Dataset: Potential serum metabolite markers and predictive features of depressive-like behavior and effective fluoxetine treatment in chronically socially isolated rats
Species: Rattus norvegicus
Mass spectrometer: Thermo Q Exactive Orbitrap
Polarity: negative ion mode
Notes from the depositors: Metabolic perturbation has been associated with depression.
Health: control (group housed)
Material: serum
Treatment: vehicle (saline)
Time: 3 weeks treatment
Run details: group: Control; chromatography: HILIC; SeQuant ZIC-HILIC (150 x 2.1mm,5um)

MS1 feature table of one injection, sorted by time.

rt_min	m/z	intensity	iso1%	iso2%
11.94	371.0058	2.1e5	-	-
11.94	235.0314	2.0e5	-	-
11.94	393.0505	2.0e5	-	-
11.94	126.0321	4.5e4	-	-
11.94	98.0257	4.3e4	-	-
11.94	130.0602	3.9e4	-	-
11.94	221.0307	3.7e4	-	-
11.94	93.0088	3.6e4	-	-
12.00	325.1250	4.9e5	-	-
12.00	89.0224	4.0e5	-	-
12.00	125.0368	2.8e5	-	-
12.00	109.0420	2.8e5	-	-
12.00	167.0447	2.0e5	-	-
12.00	325.0628	2.0e5	-	-
12.00	205.0178	1.8e5	-	-
12.00	89.0344	5.6e4	-	-
12.00	89.0163	5.1e4	-	-
12.05	230.0395	3.6e5	-	-
12.05	387.1144	3.5e5	-	-
12.05	145.1090	2.4e5	-	-
12.05	145.0520	1.4e5	-	-
12.05	86.0252	7.0e4	-	-
12.05	280.1037	6.1e4	-	-
12.05	102.0288	5.4e4	-	-
12.05	178.0518	4.9e4	-	-
12.05	138.0208	4.3e4	-	-
12.11	261.0225	1.4e5	-	-
12.11	138.0319	4.1e4	-	-
12.16	272.0864	5.2e5	-	-
12.16	267.0210	2.8e5	-	-
12.16	71.0139	2.6e5	-	-
12.16	86.0001	2.4e5	-	-
12.16	307.9975	2.2e5	-	-
12.16	299.0972	1.8e5	-	-
12.16	243.0598	1.4e5	-	-
12.16	375.9848	1.1e5	-	-
12.16	446.1510	3.8e4	-	-
12.16	194.0829	2.2e4	-	-
12.16	166.0155	1.6e4	-	-
12.16	112.0167	1.5e4	-	-
12.16	83.0144	1.3e4	-	-
12.21	284.0986	5.6e5	-	-
12.21	145.0994	5.1e5	-	-
12.21	72.0091	2.9e5	-	-
12.21	173.0269	2.8e5	-	-
12.21	133.0155	2.4e5	-	-
12.21	176.0307	2.3e5	-	-
12.21	161.9950	1.8e5	-	-
12.21	147.0310	1.7e5	-	-
12.21	256.0916	1.2e5	-	-
12.21	104.0415	1.2e5	-	-
12.21	89.0028	9.9e4	-	-
12.21	66.0097	9.1e4	-	-
12.21	189.0057	9.0e4	-	-
12.21	250.0933	8.3e4	-	-
12.21	216.0242	8.0e4	-	-
12.21	96.0099	7.9e4	-	-
12.21	111.0214	7.8e4	-	-
12.21	315.1288	7.2e4	-	-
12.21	203.9605	4.9e4	-	-
12.21	201.0888	4.2e4	-	-
12.21	125.0256	3.5e4	-	-
12.21	135.9721	3.5e4	-	-
12.21	88.0046	3.4e4	-	-
12.21	205.0359	3.1e4	-	-
12.21	171.0784	3.1e4	-	-
12.21	217.0833	2.9e4	-	-
12.21	119.0555	2.9e4	-	-
12.21	140.0365	2.9e4	-	-
12.21	144.0314	2.7e4	-	-
12.21	215.0093	2.1e4	-	-
12.21	324.0935	1.8e4	-	-
12.21	132.0760	1.7e4	-	-
12.27	189.0137	2.8e5	-	-
12.27	61.9882	2.4e5	-	-
12.27	275.0863	8.4e4	-	-
12.27	72.9932	4.8e4	-	-
12.27	98.9500	4.8e4	-	-
12.27	551.7623	3.7e4	-	-
12.27	123.0628	2.9e4	-	-
12.27	318.0806	2.1e4	-	-
12.27	77.0150	1.1e4	-	-
12.32	247.0936	2.1e5	-	-
12.32	200.0183	1.7e5	-	-
12.32	88.0411	1.4e5	-	-
12.32	132.8689	7.0e4	-	-
12.32	219.0990	5.9e4	-	-
12.32	176.0209	5.9e4	-	-
12.32	176.0572	5.2e4	-	-
12.32	269.0757	4.9e4	-	-
12.32	92.0480	3.4e4	-	-
12.32	119.0183	3.2e4	-	-
12.32	191.0569	2.1e4	-	-
12.38	387.1145	2.0e5	-	-
12.38	222.0000	1.1e5	-	-
12.38	205.0285	5.9e4	-	-
12.38	115.0049	4.3e4	-	-
12.38	227.0105	3.7e4	-	-
12.38	289.9875	3.3e4	-	-
12.38	341.1086	3.0e4	-	-
12.38	127.0045	1.2e4	-	-
12.38	162.0207	1.0e4	-	-
12.44	269.0877	3.3e5	12	-
12.44	89.0474	9.2e4	-	-
12.44	203.0179	2.7e4	-	-
12.44	452.9226	2.5e4	-	-
12.44	428.9612	1.9e4	-	-
12.44	360.9742	1.9e4	-	-
12.44	295.0908	1.4e4	-	-
12.44	130.9588	1.4e4	-	-
12.44	277.0540	1.3e4	-	-
12.44	238.9319	1.1e4	-	-
12.49	201.0387	3.8e5	7	-
12.49	162.0782	2.9e5	-	-
12.49	307.1145	2.3e5	14	-
12.49	128.9608	1.3e5	-	-
12.49	73.9707	1.2e5	-	-
12.49	129.9769	9.4e4	-	-
12.49	308.0987	7.7e4	-	-
12.49	136.8643	6.3e4	-	-
12.49	89.0015	5.3e4	-	-
12.49	178.8813	4.8e4	-	-
12.49	300.1926	4.5e4	-	-
12.49	93.0101	3.8e4	-	-
12.49	230.0649	3.8e4	-	-
12.49	375.1018	3.8e4	-	-
12.49	247.0435	3.6e4	-	-
12.49	267.0721	2.4e4	-	-
12.49	89.0075	2.3e4	-	-
12.49	119.9482	1.7e4	-	-
12.49	191.9951	1.1e4	-	-
12.49	171.0285	1.1e4	-	-
12.49	90.9339	1.1e4	-	-
12.49	233.1549	8.0e3	-	-
12.54	174.0027	2.6e5	5	-
12.54	86.0002	2.3e5	-	-
12.54	132.8691	2.3e5	-	-
12.54	227.1042	1.5e5	12	-
12.54	155.8752	1.0e5	-	-
12.54	146.9842	5.5e4	-	-
12.54	351.0566	3.9e4	-	-
12.54	292.9865	2.8e4	-	-
12.54	264.1088	2.7e4	-	-
12.54	89.0369	2.0e4	-	-
12.54	148.9811	1.7e4	-	-
12.54	100.9470	1.7e4	-	-
12.54	180.8795	1.6e4	-	-
12.54	159.8703	1.5e4	-	-
12.54	118.0061	1.4e4	-	-
12.54	197.0228	1.2e4	-	-
12.54	204.0485	1.1e4	-	-
12.54	238.9500	8.3e3	-	-
12.60	215.0334	5.8e4	-	-
12.60	281.1074	3.7e4	-	-
12.60	138.0319	3.4e4	-	-
12.65	225.0498	4.2e5	-	-
12.65	141.0681	1.5e5	-	-
12.65	400.1117	6.3e4	-	-
12.65	129.0399	2.6e4	-	-
12.65	286.1772	1.4e4	-	-
12.65	245.0527	1.2e4	-	-
12.65	124.0164	1.2e4	-	-
12.71	75.0089	4.9e5	-	-
12.71	131.0893	2.0e5	-	-
12.71	89.0030	8.2e4	-	-
12.71	286.1019	7.6e4	-	-
12.71	89.0155	6.2e4	-	-
12.71	243.9679	5.4e4	-	-
12.71	361.0224	4.3e4	-	-
12.71	354.1514	3.8e4	-	-
12.71	148.0449	2.6e4	-	-
12.71	183.0054	1.8e4	-	-
12.71	858.4593	1.8e4	-	-
12.71	303.2328	1.7e4	-	-
12.71	135.0339	1.6e4	-	-
12.71	138.0573	1.2e4	-	-
12.76	133.0154	3.8e5	3	-
12.76	175.0867	3.4e5	-	-
12.76	132.0808	2.9e5	-	-
12.76	61.9882	2.9e5	-	-
12.76	157.0627	2.3e5	-	-
12.76	147.0310	2.2e5	-	-
12.76	210.0656	2.0e5	-	-
12.76	237.0842	2.0e5	-	-
12.76	220.0943	1.7e5	-	-
12.76	310.0632	1.3e5	-	-
12.76	114.0573	1.3e5	-	-
12.76	221.0126	1.1e5	-	-
12.76	175.0732	1.1e5	-	-
12.76	439.1531	1.0e5	-	-
12.76	264.1198	9.3e4	-	-
12.76	232.0471	9.0e4	-	-
12.76	187.0425	6.4e4	-	-
12.76	212.0625	6.0e4	-	-
12.76	632.2050	4.4e4	-	-
12.76	115.0049	4.3e4	-	-
12.76	320.0183	4.2e4	-	-
12.76	171.9479	4.1e4	-	-
12.76	177.0887	4.1e4	-	-
12.76	234.0443	3.9e4	-	-
12.76	148.9921	3.1e4	-	-
12.76	197.0558	2.7e4	-	-
12.76	378.2413	1.9e4	-	-
12.76	99.0461	1.9e4	-	-
12.82	286.0600	2.5e5	11	5
12.82	270.0652	7.8e4	-	-
12.82	259.0658	6.5e4	-	-
12.82	140.9872	5.2e4	-	-
12.82	152.0033	4.3e4	-	-
12.82	226.0837	2.9e4	-	-
12.82	284.1251	2.9e4	-	-
12.82	189.0525	2.3e4	-	-
12.82	121.0420	1.6e4	-	-
12.82	259.0933	1.4e4	-	-
12.82	129.0318	1.3e4	-	-
12.82	564.3307	1.2e4	-	-
12.82	179.0527	1.1e4	-	-
12.82	123.0100	1.0e4	-	-
12.87	246.1095	1.3e5	-	-
12.87	89.0020	7.0e4	-	-
12.87	378.0506	3.7e4	-	-
12.87	540.3306	2.7e4	-	-
12.87	293.0989	1.8e4	-	-
12.87	354.0467	1.3e4	-	-
12.93	269.0876	3.4e5	-	-
12.93	97.0127	1.0e5	-	-
12.93	102.9579	7.1e4	-	-
12.93	832.8751	6.9e4	98	-
12.93	155.0473	3.4e4	-	-
12.93	316.9475	3.1e4	-	-
12.93	384.9351	1.3e4	-	-
12.93	119.0263	1.3e4	-	-
12.93	94.0055	1.0e4	-	-
12.93	146.0371	8.1e3	-	-
12.98	126.9371	2.4e5	-	-
12.98	268.0859	2.4e5	-	-
12.98	86.0002	2.3e5	-	-
12.98	178.0728	5.7e4	-	-
12.98	529.7544	3.4e4	48	-
12.98	89.0083	2.1e4	-	-
12.98	173.0575	1.8e4	-	-
12.98	595.2789	1.5e4	-	-
12.98	72.0172	1.4e4	-	-
12.98	172.0237	1.3e4	-	-
12.98	237.0622	1.1e4	-	-
12.98	132.0677	1.0e4	-	-
12.98	61.9872	9.1e3	-	-
12.98	82.9546	8.3e3	-	-
12.98	118.0604	8.0e3	-	-
12.98	157.0375	7.9e3	-	-
13.04	303.1308	4.2e5	12	-
13.04	296.0862	3.2e5	10	-
13.04	401.2153	2.8e5	18	-
13.04	549.1668	1.1e5	-	-
13.04	364.0738	6.8e4	-	-
13.04	282.0358	6.6e4	-	-
13.04	266.0880	5.2e4	-	-
13.04	256.0941	5.0e4	-	-
13.04	325.1128	3.4e4	-	-
13.04	112.9910	2.8e4	-	-
13.04	185.0130	2.4e4	-	-
13.04	432.0608	2.3e4	-	-
13.04	280.0283	2.2e4	-	-
13.04	127.0043	1.0e4	-	-
13.04	306.9994	1.0e4	-	-
13.04	114.0290	9.5e3	-	-
13.04	340.9600	8.9e3	-	-
13.04	233.9306	8.7e3	-	-
13.09	233.0781	5.5e5	-	-
13.09	89.0224	4.2e5	-	-
13.09	129.0570	3.6e5	-	-
13.09	215.0333	9.0e4	-	-
13.09	89.0019	6.6e4	-	-
13.09	255.0599	5.5e4	-	-
13.09	220.0078	3.5e4	-	-
13.09	98.9078	1.4e4	-	-
13.09	82.9464	1.2e4	-	-
13.09	272.0888	1.1e4	-	-
13.09	139.0047	9.1e3	-	-
13.09	457.2358	8.1e3	-	-
13.15	387.1143	2.1e4	-	-
13.15	203.0179	1.5e4	-	-
13.15	118.0172	1.0e4	-	-
13.20	75.0090	3.8e5	-	-
13.20	132.8690	3.7e5	-	-
13.20	129.9769	7.6e4	-	-
13.20	293.0811	6.4e4	-	-
13.20	236.0777	4.0e4	-	-
13.20	352.8535	2.1e4	-	-
13.26	174.0027	3.3e5	-	-
13.26	89.0137	3.1e4	-	-
13.26	228.0629	3.0e4	-	-
13.26	645.8024	3.0e4	57	-
13.26	309.1300	1.7e4	-	-
13.26	77.0156	1.1e4	-	-
13.26	405.0000	1.1e4	-	-
13.26	126.9063	8.3e3	-	-
13.31	61.9883	3.9e5	-	-
13.31	202.0840	4.7e4	-	-
13.31	336.1411	3.2e4	-	-
13.31	205.0834	2.4e4	-	-
13.31	250.0181	1.3e4	-	-
13.31	238.9319	8.4e3	-	-
13.36	75.0090	4.3e5	-	-
13.36	135.0311	4.0e5	-	-
13.36	91.0293	2.7e5	-	-
13.36	275.0317	2.5e5	-	-
13.36	71.0139	1.6e5	-	-
13.36	146.9397	1.6e5	-	-
13.36	124.0085	7.6e4	-	-
13.36	314.0185	5.5e4	-	-
13.36	262.9893	3.0e4	-	-
13.36	217.0301	2.8e4	-	-
13.36	296.0078	2.1e4	-	-
13.36	134.0008	1.4e4	-	-
13.36	121.9453	1.3e4	-	-
13.36	258.0748	1.2e4	-	-
13.36	208.9350	9.5e3	-	-
13.36	170.8717	9.0e3	-	-
13.36	161.0429	8.8e3	-	-
13.36	110.0009	8.8e3	-	-
13.42	126.9371	2.5e5	-	-
13.42	696.3270	2.5e5	63	-
13.42	239.0345	1.2e5	-	-
13.42	89.0028	8.2e4	-	-
13.42	286.1768	4.5e4	-	-
13.42	147.0422	4.1e4	-	-
13.42	89.0465	4.1e4	-	-
13.42	241.1308	3.8e4	-	-
13.42	300.1200	2.4e4	-	-
13.42	108.0468	9.5e3	-	-
13.48	580.2782	5.3e5	58	-
13.48	666.3209	1.1e5	59	-
13.48	260.0885	6.3e4	-	-
13.48	312.1298	1.9e4	-	-
13.48	591.7714	1.5e4	-	-
13.48	428.9608	1.1e4	-	-
13.48	308.9959	8.6e3	-	-
13.48	394.8903	8.4e3	-	-
13.53	89.0221	3.5e5	-	-
13.53	648.1993	4.2e4	18	-
13.53	188.9868	2.7e4	-	-
13.53	94.9257	1.3e4	-	-
13.53	172.0988	1.2e4	-	-
13.53	146.9625	8.1e3	-	-
13.59	61.9883	3.6e5	-	-
13.59	641.7932	5.9e4	62	-
13.59	119.9482	3.3e4	-	-
13.59	94.0055	1.4e4	-	-
13.59	172.9864	1.1e4	-	-
13.59	653.2861	1.0e4	-	-
13.64	307.1144	3.2e4	-	-
13.64	112.9910	2.1e4	-	-
13.64	92.9286	2.0e4	-	-
13.64	187.0087	1.6e4	-	-
13.64	724.8382	1.6e4	96	-
13.64	96.9703	1.4e4	-	-
13.70	129.0570	3.7e5	-	-
13.70	146.9670	1.9e5	-	-
13.70	110.9866	4.5e4	-	-
13.70	786.3522	4.1e4	-	-
13.70	242.0520	4.1e4	-	-
13.70	292.9865	2.8e4	-	-
13.70	360.9739	2.3e4	-	-
13.70	160.8979	2.2e4	-	-
13.70	272.1613	1.4e4	-	-
13.70	197.9637	1.2e4	-	-
13.70	136.0526	9.9e3	-	-
13.70	171.9872	9.0e3	-	-
13.70	63.9925	8.6e3	-	-
13.70	122.8996	7.9e3	-	-
13.75	126.9371	2.5e5	-	-
13.75	258.0385	1.3e5	-	-
13.75	89.0027	9.0e4	-	-
13.75	146.9841	5.8e4	-	-
13.75	161.0577	4.3e4	-	-
13.75	171.0073	2.9e4	-	-
13.75	160.8430	1.9e4	-	-
13.75	211.9139	1.0e4	-	-
13.75	72.0091	8.6e3	-	-
13.81	75.0089	4.5e5	-	-
13.81	132.8690	3.0e5	-	-
13.81	73.9707	1.2e5	-	-
13.81	273.1204	1.2e5	-	-
13.81	180.0787	4.7e4	-	-
13.81	136.0891	4.5e4	-	-
13.81	78.9587	2.1e4	-	-
13.81	259.1199	1.4e4	-	-
13.81	77.0153	1.1e4	-	-
13.81	127.0040	9.5e3	-	-
13.81	226.0838	9.1e3	-	-
13.86	333.0592	4.3e5	-	-
13.86	135.0311	3.8e5	-	-
13.86	89.0017	5.9e4	-	-
13.86	89.0342	5.2e4	-	-
13.86	138.0320	2.9e4	-	-
13.86	129.0400	1.3e4	-	-
13.86	204.0485	1.2e4	-	-
13.86	118.0060	1.1e4	-	-
13.86	319.2276	8.1e3	-	-
